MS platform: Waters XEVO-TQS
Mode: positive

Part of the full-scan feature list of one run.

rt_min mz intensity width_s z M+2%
4.64 228.062 4.2e6 82 - -
4.64 386.539 4.0e6 23 - -
4.70 287.843 7.7e6 120 - -
4.70 287.779 7.6e6 133 - -
4.70 224.222 7.3e6 41 - -
4.70 402.796 7.0e6 115 - -
4.70 401.772 6.8e6 193 - -
4.70 289.123 6.8e6 117 - -
4.70 288.227 6.5e6 120 - -
4.70 167.129 6.2e6 127 - -
4.70 274.722 6.2e6 133 - -
4.70 146.968 5.9e6 77 - -
4.70 456.689 5.7e6 133 - -
4.70 119.958 5.6e6 136 - -
4.70 224.158 5.3e6 133 - -
4.70 287.523 5.2e6 92 - -
4.70 260.961 5.2e6 26 - -
4.70 346.280 5.0e6 149 - -
4.70 280.930 5.0e6 77 - -
4.70 303.076 4.9e6 165 - -
4.70 315.877 4.8e6 101 - -
4.70 227.998 4.8e6 93 - -
4.70 263.137 4.6e6 23 - -
4.70 262.881 4.2e6 111 - -
4.70 431.791 4.0e6 44 - -
4.70 431.983 3.8e6 23 - -
4.77 120.022 7.7e6 124 - -
4.77 287.075 7.3e6 120 - -
4.77 401.644 7.2e6 174 - -
4.77 120.086 6.5e6 124 - -
4.77 224.030 6.1e6 124 - -
4.77 401.580 6.1e6 137 - -
4.77 402.156 6.1e6 171 - -
4.77 223.838 5.4e6 136 - -
4.77 146.584 5.3e6 98 - -
4.77 407.917 5.2e6 49 - -
4.77 402.604 5.1e6 131 - -
4.77 122.262 5.1e6 36 - -
4.77 456.625 5.1e6 93 - -
4.77 408.045 5.0e6 42 - -
4.77 119.766 4.9e6 124 - -
4.77 402.220 4.9e6 133 - -
4.77 224.286 4.8e6 30 - -
4.77 407.853 4.6e6 49 - -
4.77 149.272 4.3e6 26 - -
4.77 402.668 4.3e6 32 - -
4.82 401.836 7.2e6 171 - -
4.82 402.028 7.0e6 177 - -
4.82 359.529 6.7e6 120 - -
4.82 223.902 6.5e6 98 - -
4.82 329.766 6.3e6 111 - -
4.82 224.094 6.3e6 127 - -
4.82 386.987 6.0e6 108 - -
4.82 330.662 5.9e6 118 - -
4.82 429.422 5.6e6 79 - -
4.82 226.014 5.5e6 67 - -
4.82 286.627 5.0e6 67 - -
4.82 246.560 5.0e6 20 - -
4.82 350.952 4.9e6 63 - -
4.82 456.561 4.8e6 130 - -
4.82 227.934 4.8e6 26 - -
4.82 431.023 4.7e6 80 - -
4.82 301.732 4.6e6 87 - -
4.82 408.109 4.4e6 52 - -
4.82 402.284 4.3e6 111 - -
4.87 223.710 7.4e6 136 - -
4.87 191.003 6.4e6 130 - -
4.87 337.063 6.3e6 152 - -
4.87 456.753 6.0e6 152 - -
4.87 430.382 5.5e6 152 - -
4.87 289.251 5.2e6 124 - -
4.87 351.016 5.0e6 92 - -
4.87 337.191 5.0e6 187 - -
4.87 350.632 4.4e6 63 - -
4.87 228.126 4.3e6 44 - -
4.93 288.995 7.7e6 136 - -
4.93 395.052 7.0e6 250 - -
4.93 457.137 6.6e6 136 - -
4.93 500.916 6.6e6 20 - -
4.93 286.819 6.4e6 108 - -
4.93 456.945 6.4e6 127 - -
4.93 422.254 6.0e6 177 - -
4.93 166.937 5.9e6 155 - -
4.93 329.958 5.9e6 124 - -
4.93 274.978 5.8e6 111 - -
4.93 274.658 5.8e6 41 - -
4.93 302.884 5.8e6 174 - -
4.93 191.131 5.8e6 76 - -
4.93 287.139 5.8e6 127 - -
4.93 401.516 5.6e6 152 - -
4.93 190.747 5.4e6 45 - -
4.93 146.904 5.4e6 120 - -
4.93 286.691 5.4e6 124 - -
4.93 261.089 5.2e6 49 - -
4.93 343.911 5.1e6 87 - -
4.93 501.108 5.0e6 93 - -
4.93 387.051 4.7e6 13 - -
4.93 351.080 4.7e6 133 - -
4.93 329.702 4.5e6 117 - -
4.93 278.050 4.5e6 49 - -
4.93 350.056 4.4e6 33 - -
4.93 302.628 4.3e6 127 - -
4.93 401.004 3.8e6 49 - -
4.98 401.708 7.6e6 168 - -
4.98 274.786 6.5e6 158 - -
4.98 121.814 6.0e6 74 - -
4.98 302.820 5.5e6 90 - -
4.98 446.128 5.2e6 131 - -
4.98 302.756 5.1e6 95 - -
4.98 280.802 4.9e6 74 - -
4.98 261.025 4.9e6 92 - -
4.98 286.563 4.8e6 44 - -
4.98 345.064 4.6e6 63 - -
4.98 227.870 4.3e6 23 - -
4.98 147.160 4.2e6 33 - -
4.98 431.855 4.0e6 96 - -
5.03 421.934 7.9e6 218 - -
5.03 287.011 6.7e6 127 - -
5.03 456.881 6.4e6 117 - -
5.03 345.704 6.1e6 187 - -
5.03 301.924 5.8e6 117 - -
5.03 408.173 4.9e6 55 - -
5.03 278.946 4.4e6 90 - -
5.03 279.010 4.2e6 36 - -
5.03 431.599 4.1e6 54 - -
5.09 386.283 7.3e6 108 - -
5.09 336.743 6.0e6 171 - -
5.09 386.731 5.5e6 64 - -
5.09 403.052 4.9e6 147 - -
5.09 227.806 4.7e6 79 - -
5.09 402.860 4.7e6 169 - -
5.09 288.291 4.7e6 86 - -
5.09 386.475 4.2e6 41 - -
5.09 303.140 4.1e6 32 - -
5.09 473.010 4.0e6 108 - -
5.09 386.539 3.9e6 28 - -
5.14 345.768 7.5e6 168 - -
5.14 330.022 6.4e6 155 - -
5.14 166.809 6.2e6 133 - -
5.14 166.873 6.1e6 133 - -
5.14 456.817 5.8e6 165 - -
5.14 350.760 5.1e6 80 - -
5.14 343.784 4.8e6 38 - -
5.14 351.144 4.6e6 28 - -
5.14 407.661 3.8e6 22 - -
5.19 288.483 5.9e6 114 - -
5.19 445.808 5.9e6 102 - -
5.19 190.939 5.8e6 127 - -
5.19 301.796 5.5e6 127 - -
5.19 305.252 5.3e6 32 - -
5.19 262.625 5.1e6 35 - -
5.19 274.594 4.7e6 32 - -
5.19 190.619 4.2e6 47 - -
5.19 350.696 4.2e6 60 - -
5.19 343.848 4.0e6 22 - -
5.19 280.610 3.9e6 39 - -
5.24 445.872 6.0e6 144 - -
5.24 349.992 5.8e6 52 - -
5.24 275.042 5.3e6 184 - -
5.24 275.170 4.6e6 92 - -
5.24 430.702 4.5e6 63 - -
5.24 376.042 4.3e6 28 - -
5.24 527.926 4.3e6 76 - -
5.24 349.928 4.2e6 101 - -
5.24 329.574 4.2e6 47 - -
5.24 344.936 4.1e6 76 - -
5.24 507.637 3.6e6 25 - -
5.24 430.638 3.5e6 19 - -
5.30 336.679 7.4e6 162 - -
5.30 337.127 6.8e6 206 - -
5.30 329.830 6.7e6 184 - -
5.30 386.347 6.6e6 111 - -
5.30 119.894 6.5e6 133 - -
5.30 167.065 5.8e6 124 - -
5.30 166.617 5.4e6 44 - -
5.30 507.829 5.0e6 16 - -
5.30 146.648 4.8e6 68 - -
5.30 349.736 4.6e6 102 - -
5.30 315.941 4.5e6 25 - -
5.30 227.870 4.4e6 54 - -
5.30 472.946 4.3e6 66 - -
5.30 225.694 4.3e6 32 - -
5.30 430.574 4.3e6 44 - -
5.30 527.862 4.1e6 16 - -
5.30 402.668 4.0e6 158 - -
5.30 343.719 3.9e6 63 - -
5.30 281.187 3.7e6 32 - -
5.30 472.626 3.7e6 28 - -
5.30 374.378 3.3e6 22 - -
5.35 345.832 7.4e6 149 - -
5.35 288.099 7.1e6 124 - -
5.35 457.201 5.8e6 120 - -
5.35 302.116 4.6e6 89 - -
5.40 457.009 6.5e6 139 - -
5.40 288.675 6.5e6 149 - -
5.40 394.668 5.8e6 197 - -
5.40 301.860 5.8e6 206 - -
5.40 401.452 4.9e6 108 - -
5.40 430.766 4.8e6 93 - -
5.40 472.818 4.6e6 139 - -
5.40 501.236 4.2e6 47 - -
5.40 472.754 4.0e6 35 - -
5.40 226.206 3.4e6 32 - -
5.45 144.536 7.7e6 120 - -
5.45 149.208 6.2e6 133 - -
5.45 500.916 5.3e6 51 - -
5.45 119.830 5.2e6 44 - -
5.45 402.924 4.6e6 150 - -
5.45 263.009 4.2e6 51 - -
5.45 315.813 4.1e6 32 - -
5.51 500.980 6.0e6 124 - -
5.51 330.727 6.0e6 136 - -
5.51 190.811 5.4e6 85 - -
5.51 281.058 5.0e6 87 - -
5.51 330.598 4.6e6 54 - -
5.51 430.510 4.5e6 28 - -
5.51 312.165 4.4e6 44 - -
5.51 407.789 4.1e6 133 - -
5.51 312.101 3.5e6 47 - -
5.56 148.632 6.9e6 120 - -
5.56 500.660 4.8e6 41 - -
5.56 119.702 4.7e6 22 - -
5.56 350.120 4.2e6 66 - -
5.56 228.062 3.8e6 41 - -
5.61 407.917 4.3e6 35 - -
5.61 261.153 3.8e6 22 - -
5.61 167.193 3.8e6 35 - -
5.61 407.661 3.7e6 25 - -
5.67 500.596 6.6e6 60 - -
5.67 500.788 6.0e6 121 - -
5.67 350.824 5.3e6 66 - -
5.67 191.131 4.3e6 35 - -
5.67 500.532 4.2e6 51 - -
5.67 431.086 4.1e6 123 - -
5.67 226.078 4.0e6 57 - -
5.67 343.976 4.0e6 32 - -
5.67 473.202 3.6e6 66 - -
5.67 303.204 3.4e6 35 - -
5.67 281.122 3.2e6 47 - -
5.72 445.936 7.1e6 121 - -
5.72 422.318 5.7e6 222 - -
5.72 501.044 5.2e6 118 - -
5.72 501.172 4.8e6 73 - -
5.72 166.745 4.5e6 41 - -
5.72 407.853 4.3e6 130 - -
5.72 350.952 4.1e6 70 - -
5.72 431.727 4.1e6 38 - -
5.72 394.540 3.9e6 187 - -
5.72 375.914 3.7e6 22 - -
5.72 528.118 3.6e6 41 - -
5.72 501.300 3.4e6 16 - -
5.72 349.608 3.2e6 22 - -
5.77 446.000 6.4e6 134 - -
5.77 445.744 6.1e6 118 - -
5.77 375.274 5.9e6 137 - -
5.77 445.616 5.7e6 111 - -
5.77 445.680 5.4e6 109 - -
5.77 349.992 4.4e6 66 - -
5.77 347.880 3.5e6 47 - -
5.77 275.170 3.5e6 25 - -
5.82 337.255 4.6e6 60 - -
5.82 408.109 4.0e6 47 - -
5.82 387.051 4.0e6 32 - -
5.82 408.045 3.5e6 54 - -
5.82 375.850 3.4e6 28 - -
5.88 395.116 6.2e6 298 - -
5.88 395.180 5.7e6 310 - -
5.88 346.216 4.7e6 70 - -
5.88 432.111 4.0e6 28 - -
5.93 227.934 4.1e6 117 - -
5.93 316.069 3.4e6 22 - -
5.98 445.552 7.8e6 60 - -
5.98 345.512 4.4e6 89 - -
5.98 407.981 4.4e6 101 - -
5.98 473.138 3.7e6 63 - -
5.98 281.187 3.5e6 76 - -
6.09 446.064 6.1e6 146 - -
6.09 445.488 4.9e6 98 - -
6.09 472.882 3.5e6 44 - -
6.14 274.978 4.5e6 155 - -
6.14 286.819 3.8e6 183 - -
6.14 278.754 3.1e6 35 - -
6.19 472.626 5.1e6 22 - -
6.19 280.930 3.9e6 149 - -
6.19 228.190 3.2e6 66 - -
6.19 287.523 2.8e6 35 - -
6.25 274.658 3.7e6 51 - -
6.25 301.924 3.6e6 70 - -
6.25 408.237 3.2e6 51 - -
6.25 281.058 3.0e6 22 - -
6.30 315.045 3.7e6 44 - -
6.30 431.983 3.4e6 54 - -
6.35 286.883 3.7e6 155 - -
6.35 331.174 3.4e6 25 - -
6.35 329.958 3.4e6 294 - -
6.35 286.627 2.9e6 101 - -
6.35 344.872 2.8e6 38 - -
6.40 330.214 2.6e6 51 - -
6.46 818.062 7.1e6 38 - -
6.46 472.690 3.2e6 28 - -
6.46 345.000 3.0e6 28 - -
6.46 431.727 2.6e6 16 - -
6.51 260.641 3.9e6 13 - -
6.51 329.894 3.5e6 66 - -
6.51 329.638 3.2e6 57 - -
6.51 265.185 2.8e6 47 - -
6.51 311.973 2.6e6 22 - -
6.56 818.573 4.9e6 32 - -
6.56 472.946 3.1e6 57 - -
6.61 456.625 3.7e6 111 - -
6.61 349.864 3.3e6 73 - -
6.61 264.801 3.2e6 38 - -
6.61 330.150 3.1e6 60 - -
6.61 349.672 3.0e6 28 - -
6.61 315.813 2.9e6 25 - -
6.61 375.786 2.9e6 28 - -
6.61 345.448 2.8e6 41 - -
6.61 344.168 2.6e6 32 - -
6.67 280.674 4.1e6 123 - -
6.67 330.790 3.4e6 63 - -
6.67 331.110 3.4e6 32 - -
6.67 386.987 3.0e6 82 - -
6.67 351.080 2.8e6 25 - -
6.67 347.944 2.7e6 28 - -
6.67 291.043 2.5e6 35 - -
6.72 280.738 4.5e6 38 - -
6.72 264.929 3.6e6 44 - -
6.72 386.347 3.6e6 92 - -
6.72 302.180 3.4e6 114 - -
6.72 351.016 3.3e6 66 - -
6.72 312.165 3.3e6 25 - -
6.72 528.054 2.8e6 35 - -
6.72 330.534 2.7e6 35 - -
6.72 309.093 2.5e6 38 - -
6.72 350.184 2.5e6 22 - -
6.77 314.661 3.6e6 44 - -
6.77 286.691 3.4e6 104 - -
6.77 528.182 3.4e6 22 - -
6.77 148.952 2.8e6 22 - -
6.83 359.529 4.4e6 54 - -
6.83 288.611 3.8e6 171 - -
6.83 263.201 3.3e6 525 - -
6.83 191.131 3.2e6 32 - -
6.83 278.882 3.2e6 38 - -
6.83 500.532 3.1e6 22 - -
6.83 343.848 2.7e6 28 - -
6.83 407.661 2.6e6 35 - -
6.83 501.236 2.5e6 25 - -
6.83 276.834 2.3e6 16 - -
6.88 302.052 4.4e6 60 - -
6.88 302.564 3.9e6 57 - -
6.88 500.852 3.9e6 212 - -
6.88 402.988 3.6e6 142 - -
6.88 303.204 3.3e6 38 - -
6.88 312.229 3.3e6 35 - -
6.88 387.115 2.9e6 51 - -
6.88 336.615 2.8e6 22 - -
6.88 345.064 2.7e6 82 - -
6.88 334.311 2.6e6 19 - -
6.93 275.106 3.4e6 133 - -
6.93 227.998 3.4e6 89 - -
6.93 360.809 3.3e6 41 - -
6.93 276.962 2.9e6 54 - -
6.93 403.116 2.8e6 38 - -
6.93 527.670 2.6e6 51 - -
6.98 261.089 3.8e6 263 - -
6.98 387.051 3.4e6 73 - -
6.98 314.981 3.2e6 28 - -
6.98 281.122 3.2e6 44 - -
6.98 344.936 3.0e6 89 - -
6.98 280.546 2.5e6 95 - -
7.04 501.108 4.4e6 51 - -
7.04 445.552 3.9e6 114 - -
7.04 278.754 3.4e6 41 - -
7.04 360.745 2.8e6 41 - -
7.04 430.894 2.7e6 54 - -
7.04 343.976 2.7e6 51 - -
7.04 386.603 2.7e6 38 - -
7.04 274.594 2.5e6 35 - -
7.09 263.009 5.7e6 76 - -
7.09 262.689 4.2e6 522 - -
7.09 280.866 3.8e6 180 - -
7.09 260.769 3.6e6 111 - -
7.09 289.251 3.4e6 165 - -
7.09 430.958 3.2e6 25 - -
7.09 279.074 3.1e6 101 - -
7.09 301.668 3.0e6 22 - -
7.09 350.760 2.9e6 92 - -
7.09 314.917 2.8e6 82 - -
7.09 302.628 2.6e6 60 - -
7.09 430.831 2.5e6 32 - -
7.14 330.727 4.3e6 63 - -
7.14 280.610 3.6e6 82 - -
7.14 148.568 3.5e6 19 - -
7.14 260.833 3.3e6 193 - -
7.14 472.690 3.0e6 54 - -
7.14 360.681 2.9e6 66 - -
7.14 119.894 2.8e6 54 - -
7.14 386.539 2.4e6 35 - -
7.19 350.824 3.6e6 101 - -
